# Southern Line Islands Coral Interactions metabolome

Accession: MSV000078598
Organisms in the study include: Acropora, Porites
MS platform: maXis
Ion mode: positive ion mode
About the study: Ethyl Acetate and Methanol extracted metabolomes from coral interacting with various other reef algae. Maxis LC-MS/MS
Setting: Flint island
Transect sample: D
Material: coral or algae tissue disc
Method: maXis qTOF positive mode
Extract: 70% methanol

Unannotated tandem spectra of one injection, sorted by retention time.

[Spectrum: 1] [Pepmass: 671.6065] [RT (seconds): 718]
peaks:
moz = 283.2627 | ab = 999
moz = 312.3031 | ab = 368
moz = 311.2948 | ab = 355
moz = 669.6096 | ab = 283
moz = 669.5710 | ab = 281
moz = 284.2650 | ab = 241
moz = 669.4096 | ab = 184
moz = 668.6096 | ab = 179
moz = 334.1721 | ab = 166
moz = 226.9507 | ab = 157
moz = 669.4642 | ab = 157
moz = 538.2836 | ab = 149
moz = 362.9256 | ab = 142
moz = 124.0831 | ab = 134
moz = 216.9213 | ab = 129
moz = 373.3382 | ab = 129
moz = 479.2742 | ab = 127
moz = 536.3875 | ab = 127
moz = 262.1898 | ab = 122
moz = 313.2974 | ab = 119
moz = 278.1425 | ab = 117
moz = 498.9220 | ab = 117
moz = 155.0683 | ab = 114
moz = 359.0273 | ab = 112
moz = 227.9532 | ab = 109
moz = 295.0276 | ab = 109
moz = 489.2953 | ab = 109
moz = 606.6006 | ab = 109
END

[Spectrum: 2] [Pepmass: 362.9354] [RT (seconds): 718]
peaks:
moz = 361.2669 | ab = 999
moz = 158.9619 | ab = 657
moz = 361.2265 | ab = 571
moz = 226.9498 | ab = 552
moz = 193.0836 | ab = 190
moz = 271.1502 | ab = 179
moz = 209.0813 | ab = 177
moz = 303.1563 | ab = 171
moz = 137.1002 | ab = 160
moz = 233.1086 | ab = 146
moz = 293.1233 | ab = 138
moz = 151.0339 | ab = 135
moz = 231.1013 | ab = 127
moz = 261.1082 | ab = 127
moz = 285.1501 | ab = 127
moz = 360.2578 | ab = 127
moz = 133.0706 | ab = 121
moz = 221.1091 | ab = 121
moz = 103.1335 | ab = 119
moz = 124.0920 | ab = 119
moz = 235.1307 | ab = 119
moz = 262.1480 | ab = 116
moz = 219.1425 | ab = 113
moz = 240.2704 | ab = 113
moz = 305.1417 | ab = 113
moz = 126.0530 | ab = 110
moz = 275.2029 | ab = 110
moz = 318.2169 | ab = 110
END

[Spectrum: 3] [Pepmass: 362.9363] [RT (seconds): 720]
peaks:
moz = 158.9636 | ab = 999
moz = 361.2715 | ab = 654
moz = 361.2283 | ab = 643
moz = 226.9461 | ab = 487
moz = 361.1897 | ab = 384
moz = 361.1749 | ab = 188
moz = 275.1230 | ab = 181
moz = 179.1417 | ab = 178
moz = 343.1595 | ab = 174
moz = 249.1207 | ab = 171
moz = 360.9827 | ab = 167
moz = 179.0644 | ab = 164
moz = 261.1814 | ab = 156
moz = 217.1255 | ab = 153
moz = 109.0698 | ab = 146
moz = 277.1802 | ab = 146
moz = 346.2191 | ab = 146
moz = 163.1055 | ab = 142
moz = 301.1331 | ab = 142
moz = 209.0750 | ab = 139
moz = 159.9613 | ab = 135
moz = 247.0955 | ab = 135
moz = 205.1196 | ab = 132
moz = 293.2010 | ab = 132
moz = 219.0300 | ab = 128
moz = 261.0690 | ab = 128
moz = 293.1362 | ab = 124
moz = 319.2289 | ab = 121
END

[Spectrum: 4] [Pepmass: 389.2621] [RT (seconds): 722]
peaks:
moz = 387.2429 | ab = 999
moz = 331.1936 | ab = 546
moz = 263.1643 | ab = 406
moz = 249.1466 | ab = 360
moz = 158.9640 | ab = 346
moz = 97.0277 | ab = 320
moz = 369.1941 | ab = 320
moz = 294.1296 | ab = 313
moz = 261.1727 | ab = 306
moz = 317.1661 | ab = 306
moz = 188.9835 | ab = 300
moz = 321.2101 | ab = 300
moz = 184.9802 | ab = 293
moz = 151.0721 | ab = 286
moz = 287.1603 | ab = 286
moz = 333.1727 | ab = 286
moz = 221.0856 | ab = 280
moz = 231.1348 | ab = 280
moz = 289.1502 | ab = 280
moz = 335.2139 | ab = 280
moz = 387.1737 | ab = 280
moz = 387.3788 | ab = 280
moz = 235.1064 | ab = 273
moz = 183.0310 | ab = 266
moz = 324.1812 | ab = 266
moz = 179.0782 | ab = 260
moz = 219.8563 | ab = 260
moz = 345.1618 | ab = 260
END

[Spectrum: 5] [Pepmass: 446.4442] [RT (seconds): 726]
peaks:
moz = 107.9658 | ab = 999
moz = 153.0563 | ab = 379
moz = 231.1032 | ab = 379
moz = 174.9435 | ab = 363
moz = 291.1617 | ab = 363
moz = 84.9731 | ab = 348
moz = 341.2008 | ab = 348
moz = 359.2679 | ab = 333
moz = 429.2915 | ab = 333
moz = 209.0743 | ab = 325
moz = 351.1881 | ab = 325
moz = 377.2520 | ab = 325
moz = 178.9996 | ab = 318
moz = 202.0067 | ab = 318
moz = 273.1750 | ab = 310
moz = 357.2299 | ab = 310
moz = 330.0944 | ab = 303
moz = 345.2494 | ab = 303
moz = 401.2733 | ab = 295
moz = 165.1291 | ab = 288
moz = 175.0356 | ab = 288
moz = 333.2369 | ab = 288
moz = 357.2863 | ab = 288
moz = 363.2058 | ab = 288
moz = 366.7305 | ab = 288
moz = 434.5239 | ab = 288
moz = 444.3708 | ab = 288
moz = 193.0892 | ab = 280
END

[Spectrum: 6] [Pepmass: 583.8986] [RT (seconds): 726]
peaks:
moz = 226.9538 | ab = 999
moz = 243.9408 | ab = 600
moz = 523.5903 | ab = 557
moz = 242.9294 | ab = 493
moz = 581.3827 | ab = 461
moz = 158.9704 | ab = 449
moz = 205.0448 | ab = 449
moz = 107.9720 | ab = 417
moz = 268.0902 | ab = 386
moz = 581.4583 | ab = 386
moz = 241.1091 | ab = 341
moz = 405.2380 | ab = 335
moz = 243.2152 | ab = 329
moz = 563.5981 | ab = 329
moz = 583.9034 | ab = 322
moz = 228.9588 | ab = 310
moz = 582.3832 | ab = 297
moz = 267.1297 | ab = 291
moz = 427.3391 | ab = 291
moz = 146.0302 | ab = 285
moz = 163.1453 | ab = 285
moz = 285.2802 | ab = 285
moz = 295.2216 | ab = 285
moz = 305.1769 | ab = 285
moz = 355.8019 | ab = 285
moz = 553.8967 | ab = 278
moz = 300.2299 | ab = 272
moz = 529.3489 | ab = 272
END

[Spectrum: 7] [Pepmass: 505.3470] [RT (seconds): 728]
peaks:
moz = 503.2917 | ab = 999
moz = 503.4019 | ab = 670
moz = 503.3654 | ab = 633
moz = 448.3197 | ab = 426
moz = 269.0800 | ab = 414
moz = 437.2390 | ab = 384
moz = 211.1067 | ab = 347
moz = 485.3331 | ab = 335
moz = 237.1083 | ab = 317
moz = 150.9841 | ab = 305
moz = 194.0986 | ab = 305
moz = 223.2008 | ab = 305
moz = 277.1713 | ab = 305
moz = 235.1004 | ab = 292
moz = 226.9511 | ab = 286
moz = 205.1631 | ab = 280
moz = 308.1477 | ab = 280
moz = 267.1702 | ab = 274
moz = 174.9396 | ab = 268
moz = 287.1368 | ab = 268
moz = 391.2235 | ab = 262
moz = 393.1019 | ab = 262
moz = 461.7694 | ab = 262
moz = 293.1816 | ab = 256
moz = 461.2051 | ab = 256
moz = 502.3485 | ab = 256
moz = 293.1407 | ab = 250
moz = 308.9588 | ab = 250
END

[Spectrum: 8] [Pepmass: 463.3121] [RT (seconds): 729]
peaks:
moz = 461.2806 | ab = 999
moz = 461.3206 | ab = 762
moz = 461.3463 | ab = 723
moz = 233.1181 | ab = 368
moz = 347.1777 | ab = 355
moz = 147.0025 | ab = 342
moz = 226.9589 | ab = 335
moz = 265.1409 | ab = 335
moz = 318.2459 | ab = 322
moz = 165.0794 | ab = 309
moz = 151.0358 | ab = 302
moz = 158.9619 | ab = 302
moz = 373.3092 | ab = 302
moz = 446.2742 | ab = 302
moz = 259.1212 | ab = 296
moz = 389.2590 | ab = 296
moz = 223.0953 | ab = 289
moz = 372.2525 | ab = 289
moz = 402.2441 | ab = 289
moz = 253.0670 | ab = 283
moz = 402.3040 | ab = 283
moz = 416.2917 | ab = 283
moz = 193.0824 | ab = 276
moz = 284.9591 | ab = 276
moz = 306.6927 | ab = 276
moz = 347.2470 | ab = 276
moz = 349.2713 | ab = 276
moz = 351.1298 | ab = 276
END

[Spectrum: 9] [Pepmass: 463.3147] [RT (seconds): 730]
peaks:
moz = 461.2847 | ab = 999
moz = 193.0874 | ab = 709
moz = 373.1678 | ab = 597
moz = 402.3088 | ab = 588
moz = 461.3211 | ab = 579
moz = 175.0335 | ab = 569
moz = 460.3520 | ab = 532
moz = 293.1454 | ab = 485
moz = 191.0968 | ab = 457
moz = 275.1663 | ab = 439
moz = 109.0996 | ab = 429
moz = 320.1811 | ab = 420
moz = 377.3123 | ab = 420
moz = 133.9980 | ab = 411
moz = 349.3315 | ab = 411
moz = 277.2250 | ab = 392
moz = 309.1626 | ab = 392
moz = 418.2929 | ab = 392
moz = 51.9449 | ab = 383
moz = 138.1093 | ab = 383
moz = 280.1022 | ab = 383
moz = 347.2478 | ab = 383
moz = 391.3072 | ab = 383
moz = 448.2872 | ab = 383
moz = 124.0371 | ab = 373
moz = 124.0859 | ab = 373
moz = 192.8838 | ab = 373
moz = 263.1619 | ab = 373
END

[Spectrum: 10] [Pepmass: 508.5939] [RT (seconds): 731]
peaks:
moz = 464.5222 | ab = 999
moz = 465.5245 | ab = 955
moz = 109.1014 | ab = 630
moz = 254.2858 | ab = 601
moz = 506.3431 | ab = 548
moz = 505.3359 | ab = 403
moz = 268.2971 | ab = 388
moz = 493.5451 | ab = 310
moz = 265.1571 | ab = 301
moz = 114.1371 | ab = 296
moz = 334.1874 | ab = 296
moz = 449.2770 | ab = 276
moz = 237.0669 | ab = 247
moz = 446.2742 | ab = 247
moz = 462.3044 | ab = 247
moz = 377.2547 | ab = 242
moz = 461.3720 | ab = 242
moz = 381.3157 | ab = 238
moz = 282.3035 | ab = 223
moz = 202.1214 | ab = 218
moz = 292.2010 | ab = 218
moz = 419.1962 | ab = 218
moz = 286.3113 | ab = 213
moz = 331.1164 | ab = 213
moz = 351.2044 | ab = 213
moz = 505.2584 | ab = 213
moz = 226.9482 | ab = 209
moz = 434.2912 | ab = 209
END

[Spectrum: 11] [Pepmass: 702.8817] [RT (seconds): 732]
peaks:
moz = 226.9509 | ab = 999
moz = 294.9371 | ab = 211
moz = 362.9263 | ab = 196
moz = 158.9648 | ab = 153
moz = 699.6219 | ab = 135
moz = 430.9150 | ab = 103
moz = 700.4577 | ab = 100
moz = 699.5616 | ab = 95
moz = 228.9615 | ab = 90
moz = 227.8486 | ab = 86
moz = 638.5408 | ab = 82
moz = 671.3970 | ab = 77
moz = 699.9740 | ab = 74
moz = 362.2596 | ab = 72
moz = 700.7558 | ab = 72
moz = 433.9653 | ab = 65
moz = 165.0820 | ab = 64
moz = 699.4656 | ab = 61
moz = 307.2227 | ab = 60
moz = 431.2621 | ab = 60
moz = 448.8131 | ab = 60
moz = 532.8497 | ab = 60
moz = 585.5045 | ab = 60
moz = 700.5292 | ab = 60
moz = 305.1575 | ab = 58
moz = 375.2151 | ab = 58
moz = 377.2651 | ab = 58
moz = 380.9193 | ab = 58
END

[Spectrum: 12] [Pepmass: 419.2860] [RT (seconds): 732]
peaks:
moz = 417.2774 | ab = 999
moz = 153.0553 | ab = 882
moz = 171.0602 | ab = 839
moz = 417.2940 | ab = 829
moz = 417.3047 | ab = 775
moz = 283.1075 | ab = 680
moz = 361.2738 | ab = 574
moz = 279.1597 | ab = 531
moz = 321.1926 | ab = 510
moz = 347.2433 | ab = 489
moz = 133.1007 | ab = 468
moz = 361.2341 | ab = 468
moz = 371.2010 | ab = 457
moz = 101.0583 | ab = 446
moz = 268.0559 | ab = 446
moz = 317.1994 | ab = 446
moz = 378.2554 | ab = 446
moz = 168.0462 | ab = 436
moz = 199.0910 | ab = 436
moz = 323.1789 | ab = 436
moz = 403.2946 | ab = 436
moz = 111.0040 | ab = 425
moz = 315.1609 | ab = 425
moz = 322.1385 | ab = 425
moz = 347.1654 | ab = 425
moz = 359.2591 | ab = 425
moz = 359.8242 | ab = 425
moz = 360.2605 | ab = 425
END
